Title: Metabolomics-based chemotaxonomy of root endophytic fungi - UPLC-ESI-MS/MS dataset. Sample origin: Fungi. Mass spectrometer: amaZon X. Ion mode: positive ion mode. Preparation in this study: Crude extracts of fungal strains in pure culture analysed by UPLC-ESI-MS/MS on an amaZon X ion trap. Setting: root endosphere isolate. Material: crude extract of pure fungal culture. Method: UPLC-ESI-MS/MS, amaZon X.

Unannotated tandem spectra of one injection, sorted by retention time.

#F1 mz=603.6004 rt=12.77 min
dominant: m/z 348.2576 393.1441 491.3623 557.3047 583.4478 584.4198 585.2773 586.3810 599.2556 600.2670

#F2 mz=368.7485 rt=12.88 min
dominant: m/z 318.9906 349.8969 350.2751 366.7402
intermediate: m/z 280.9583 324.3649 327.1448

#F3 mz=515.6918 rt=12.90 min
dominant: m/z 304.0219 305.1718 315.1736 327.0536 429.1544 469.3084 470.3576 471.3752 472.3994 511.3124

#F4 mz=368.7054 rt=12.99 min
dominant: m/z 147.0840 161.1468 211.0843 231.0220 235.0217 243.1155 255.0221 324.2249 346.4212 353.3032

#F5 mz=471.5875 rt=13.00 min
dominant: m/z 142.9592 352.3033 357.2376 382.1468 391.2302 400.2256 413.2718 425.3138 452.2679 453.2806

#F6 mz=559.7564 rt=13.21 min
dominant: m/z 349.0923 515.3875 537.3770 538.3410 539.3219 540.4734 555.3060 557.3090
intermediate: m/z 427.2199 443.3324

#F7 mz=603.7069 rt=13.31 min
dominant: m/z 199.0532 250.2405 293.0843 330.9603 384.2719 408.3968 477.1156 490.2143 510.4905 585.1537

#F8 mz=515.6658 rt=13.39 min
dominant: m/z 395.2838 396.3009 435.2877
minor: m/z 397.3582 436.2935

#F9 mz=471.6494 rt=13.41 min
dominant: m/z 172.1035 188.0212 237.0848 351.3732 357.2367 391.2065 398.1467 410.2693 453.2721 455.2828

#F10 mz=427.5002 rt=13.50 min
dominant: m/z 283.1662 285.2230 408.3285 409.2427 410.2566
intermediate: m/z 217.0967 301.0789 337.1714 369.2280 407.3634

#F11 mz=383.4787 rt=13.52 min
dominant: m/z 341.1299
intermediate: m/z 157.0218 197.1476 214.9860 257.3170 259.2092 336.0280 339.2389 340.0142 360.4046

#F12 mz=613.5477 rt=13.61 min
dominant: m/z 299.1432 301.2252 335.2030 337.2054 425.3361 499.3666 535.2301 576.5143 596.6238 597.3949
